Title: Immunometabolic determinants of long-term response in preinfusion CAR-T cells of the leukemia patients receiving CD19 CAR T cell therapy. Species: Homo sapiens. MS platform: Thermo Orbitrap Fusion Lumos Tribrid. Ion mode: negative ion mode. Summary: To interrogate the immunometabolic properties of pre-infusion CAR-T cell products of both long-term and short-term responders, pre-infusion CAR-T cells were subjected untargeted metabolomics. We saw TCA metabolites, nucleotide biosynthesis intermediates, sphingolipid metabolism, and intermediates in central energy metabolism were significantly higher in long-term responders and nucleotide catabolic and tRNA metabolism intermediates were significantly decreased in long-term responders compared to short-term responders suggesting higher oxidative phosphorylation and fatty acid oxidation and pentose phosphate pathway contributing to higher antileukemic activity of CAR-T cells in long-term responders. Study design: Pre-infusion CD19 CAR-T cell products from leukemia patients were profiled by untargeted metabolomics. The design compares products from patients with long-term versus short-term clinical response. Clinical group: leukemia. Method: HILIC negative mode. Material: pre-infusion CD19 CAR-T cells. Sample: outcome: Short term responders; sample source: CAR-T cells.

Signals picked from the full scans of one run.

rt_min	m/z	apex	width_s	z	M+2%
6.47	310.902	8.7e4	6	-	-
6.47	313.931	8.5e4	5	-	-
6.47	288.909	8.1e4	6	-	-
6.47	276.943	7.0e4	5	-	-
6.47	360.042	6.1e4	7	-	-
6.47	395.143	5.5e4	5	-	-
6.47	334.938	5.3e4	6	-	-
6.47	208.059	5.0e4	6	-	-
6.47	168.067	4.3e4	12	-	-
6.47	328.959	4.1e4	5	-	-
6.47	278.997	3.9e4	5	-	-
6.47	272.883	3.7e4	6	-	-
6.47	124.077	3.6e4	9	-	-
6.47	133.052	3.3e4	18	-	-
6.47	221.052	3.2e4	4	-	-
6.47	211.931	3.1e4	5	-	-
6.47	287.912	3.0e4	5	-	-
6.47	198.991	2.9e4	7	-	-
6.48	271.055	2.3e5	6	1	-
6.48	91.030	1.2e5	4	-	-
6.48	236.953	9.9e4	6	-	-
6.48	142.087	6.9e4	10	-	-
6.48	278.000	6.7e4	5	-	-
6.48	174.955	6.4e4	7	-	-
6.48	215.032	4.3e4	4	-	-
6.48	96.970	3.9e4	11	-	-
6.48	254.906	3.8e4	5	-	-
6.48	156.944	3.7e4	7	-	-
6.48	155.010	3.0e4	7	-	-
6.48	154.947	2.1e5	7	-	-
6.48	271.030	1.4e5	2	-	-
6.48	99.009	9.1e4	8	-	-
6.48	173.957	7.7e4	7	-	-
6.48	182.989	7.4e4	56	-	-
6.48	241.003	5.2e4	3	-	-
6.48	194.940	3.0e4	5	-	-
6.48	155.947	2.9e4	6	-	-
6.49	165.034	1.9e5	6	-	-
6.49	143.991	1.2e5	7	-	-
6.49	320.997	1.0e5	3	-	-
6.49	418.974	7.6e4	2	-	-
6.49	162.940	7.2e4	2	-	-
6.49	114.936	3.4e4	11	-	-
6.49	197.994	3.2e4	7	-	-
6.50	189.027	2.9e5	6	-	-
6.50	111.020	2.9e5	16	-	-
6.50	101.024	2.2e5	36	-	-
6.50	287.003	1.3e5	6	-	-
6.50	87.020	1.0e5	7	-	-
6.50	256.977	7.2e4	7	-	-
6.50	270.935	5.5e4	3	-	-
6.50	287.029	4.6e4	3	-	-
6.50	178.984	3.9e4	7	-	-
6.50	614.928	3.0e4	2	-	-
6.50	368.912	2.8e4	2	-	-
6.51	284.054	1.8e5	8	-	-
6.51	163.061	1.6e5	3	-	-
6.51	241.093	1.1e5	4	-	-
6.51	384.980	5.5e4	5	-	-
6.51	235.974	4.1e4	7	-	-
6.51	148.044	2.9e4	9	-	-
6.52	197.093	7.2e4	7	-	-
6.52	178.291	6.3e4	3	-	-
6.52	280.997	3.9e4	4	-	-
6.52	242.103	3.5e4	6	-	-
6.52	312.926	2.8e4	3	-	-
6.53	216.994	3.8e4	7	-	-
6.54	252.952	1.2e5	3	-	-
6.54	201.686	9.7e4	3	-	-
6.54	172.986	6.5e4	5	-	-
6.54	534.924	5.7e4	7	-	-
6.54	154.975	5.0e4	2	-	-
6.54	350.929	3.4e4	4	-	-
6.54	199.023	3.4e4	15	-	-
6.54	97.977	3.2e4	3	-	-
6.54	632.861	3.1e4	4	-	-
6.54	205.207	2.9e4	6	-	-
6.55	238.994	2.3e5	9	-	-
6.55	134.944	2.0e5	6	-	-
6.55	328.900	1.8e5	5	-	-
6.55	202.056	1.4e5	6	-	-
6.55	426.877	1.2e5	5	-	-
6.55	630.902	1.1e5	7	-	-
6.55	202.048	1.1e5	5	-	-
6.55	356.941	8.9e4	4	-	-
6.55	552.896	8.0e4	4	-	-
6.55	454.919	7.7e4	4	-	-
6.55	524.854	7.6e4	5	-	-
6.55	201.352	7.1e4	4	-	-
6.55	202.809	6.8e4	5	-	-
6.55	728.879	6.4e4	6	-	-
6.55	632.902	5.4e4	7	-	-
6.55	622.832	5.3e4	4	-	-
6.55	526.852	4.9e4	6	-	-
6.55	534.883	4.4e4	4	-	-
6.55	187.002	4.0e4	4	-	-
6.55	230.923	3.7e4	6	-	-
6.55	157.491	3.5e4	3	-	-
6.55	453.896	3.4e4	6	-	-
6.55	240.952	3.3e4	4	-	-
6.55	156.493	3.2e4	4	-	-
6.56	744.854	2.9e5	4	1	57
6.56	115.040	2.6e5	9	-	-
6.56	338.929	1.3e5	4	-	-
6.56	330.898	8.6e4	6	-	-
6.56	143.971	8.4e4	5	-	-
6.56	436.906	7.7e4	4	-	-
6.56	428.875	7.3e4	5	-	-
6.56	650.874	7.2e4	4	-	-
6.56	624.829	5.6e4	4	-	-
6.56	156.720	5.4e4	4	-	-
6.56	89.814	3.9e4	4	-	-
6.56	720.809	3.5e4	4	-	-
6.56	748.851	3.2e4	4	-	-
6.56	202.129	2.8e4	8	-	-
6.57	532.925	1.5e5	7	1	-
6.57	201.682	1.0e5	3	-	-
6.57	202.473	8.6e4	5	-	-
6.57	157.261	5.2e4	5	-	-
6.58	355.919	3.1e4	7	-	-
6.59	210.962	1.3e5	7	-	-
6.59	268.130	8.6e4	7	-	-
6.59	222.030	6.2e4	3	-	-
6.59	323.044	6.1e4	3	-	-
6.59	223.027	5.0e4	7	-	-
6.59	385.971	3.6e4	8	-	-
6.60	159.965	1.6e5	9	-	-
6.60	99.009	9.6e4	12	-	-
6.60	280.997	4.4e4	3	-	-
6.60	181.062	3.0e4	2	-	-
6.61	87.020	5.1e4	5	-	-
6.62	115.040	2.8e5	16	-	-
6.62	116.929	1.8e5	2	-	-
6.62	564.866	3.1e4	4	-	-
6.62	295.065	3.4e4	3	-	-
6.63	162.940	1.4e5	4	-	-
6.63	418.974	5.2e4	6	-	-
6.63	406.868	4.9e4	5	-	-
6.63	466.889	4.9e4	4	-	-
6.63	197.994	4.5e4	13	-	-
6.63	202.052	3.4e4	3	-	-
6.63	466.835	2.9e4	3	-	-
6.64	116.025	2.3e5	51	-	-
6.64	124.122	1.2e5	5	-	-
6.64	270.935	7.4e4	8	-	-
6.64	368.912	5.8e4	5	-	-
6.64	198.991	3.7e4	13	-	-
6.64	124.004	3.3e4	24	-	-
6.64	287.029	3.0e4	6	-	-
6.65	87.009	2.7e5	8	-	-
6.66	202.090	2.4e5	7	-	-
6.66	236.971	5.0e4	13	-	-
6.68	390.894	4.7e4	6	-	-
6.68	202.029	3.6e4	6	-	-
6.68	330.956	3.1e4	9	-	-
6.69	256.961	2.3e5	10	-	-
6.69	232.975	1.4e5	16	-	-
6.69	234.976	1.2e5	13	-	-
6.69	236.953	1.0e5	9	-	-
6.69	252.979	4.9e4	11	-	-
6.69	412.905	4.5e4	9	-	-
6.69	316.981	3.2e4	11	-	-
6.69	355.978	2.8e4	8	-	-
6.70	158.939	2.9e5	15	-	-
6.70	271.055	1.4e5	11	-	-
6.70	250.982	1.3e5	11	-	-
6.70	278.000	9.5e4	12	-	-
6.70	310.902	9.3e4	16	-	-
6.70	334.938	6.3e4	9	1	-
6.70	352.938	4.2e4	8	-	-
6.70	197.964	4.2e4	11	-	-
6.70	254.907	4.1e4	10	-	-
6.70	112.989	3.5e4	4	-	-
6.70	257.960	3.4e4	9	-	-
6.70	328.959	3.3e4	9	-	-
6.70	258.958	3.3e4	8	-	-
6.70	151.076	3.1e4	5	-	-
6.70	112.988	3.0e4	12	-	-
6.71	235.954	2.4e5	14	-	-
6.71	98.025	1.9e5	18	-	-
6.71	434.887	4.0e4	8	-	-
6.71	360.043	3.7e4	13	-	-
6.71	121.944	3.7e4	11	-	-
6.71	217.003	2.5e5	15	1	-
6.71	314.928	1.5e5	9	-	-
6.71	313.931	1.3e5	13	-	-
6.71	278.998	4.7e4	9	-	-
6.71	78.959	3.3e4	15	-	-
6.71	291.989	3.2e4	24	-	-
6.71	237.950	3.1e4	10	-	-
6.71	272.883	3.1e4	11	-	-
6.71	255.961	2.9e4	13	-	-
6.72	254.961	2.6e5	15	-	-
6.72	210.931	1.9e5	14	-	-
6.72	292.891	1.7e5	16	-	-
6.72	194.906	1.3e5	12	-	-
6.72	233.924	1.3e5	16	1	-
6.72	292.946	1.2e5	16	-	-
6.72	119.947	9.3e4	13	-	-
6.72	234.922	9.1e4	16	-	-
